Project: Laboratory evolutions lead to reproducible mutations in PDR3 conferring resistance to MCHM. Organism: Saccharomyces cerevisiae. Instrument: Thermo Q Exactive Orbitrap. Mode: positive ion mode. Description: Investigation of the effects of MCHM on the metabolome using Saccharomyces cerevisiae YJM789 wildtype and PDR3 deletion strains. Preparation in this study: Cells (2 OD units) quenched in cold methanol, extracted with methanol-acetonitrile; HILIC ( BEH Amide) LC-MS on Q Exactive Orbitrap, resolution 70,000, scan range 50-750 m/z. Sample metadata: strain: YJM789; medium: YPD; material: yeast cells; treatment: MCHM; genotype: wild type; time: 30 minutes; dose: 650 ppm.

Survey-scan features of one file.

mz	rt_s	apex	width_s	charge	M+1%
309.932	93	4.3e5	3	-	-
211.119	93	3.9e5	3	-	-
59.050	93	3.8e5	4	-	-
84.912	93	3.1e5	6	-	-
114.893	93	3.0e5	10	-	-
539.298	93	2.6e5	12	-	-
145.050	93	2.2e5	4	-	-
171.077	93	1.9e5	5	-	-
361.366	93	1.6e5	10	-	-
312.132	94	1.5e6	2	-	-
190.912	94	6.4e5	9	-	-
167.093	94	5.3e5	4	-	-
106.951	94	5.0e5	10	-	-
139.915	94	5.0e5	10	-	-
90.092	94	3.1e5	6	-	-
208.014	94	2.7e5	8	-	-
305.136	94	2.0e5	8	-	-
194.855	94	1.9e5	8	-	-
223.876	94	1.7e5	6	-	-
473.324	94	1.7e5	8	-	-
256.983	94	1.5e5	6	-	-
274.873	95	1.3e6	8	-	-
150.078	95	1.1e6	5	-	-
432.958	95	1.1e6	3	-	-
249.061	95	1.0e6	3	-	-
171.113	95	9.8e5	3	-	-
190.121	95	8.0e5	3	-	-
333.023	95	5.8e5	3	-	-
376.807	95	3.3e5	6	-	-
441.189	95	3.2e5	12	-	-
442.796	95	2.9e5	6	-	-
276.872	95	2.9e5	6	-	-
83.050	95	2.8e5	22	-	-
174.896	95	1.9e5	7	-	-
124.087	95	9.3e4	4	-	-
124.923	95	1.9e6	7	-	-
116.082	95	1.8e6	3	-	-
267.134	95	1.3e6	3	-	-
208.884	95	1.2e6	6	-	-
136.076	95	1.1e6	4	-	-
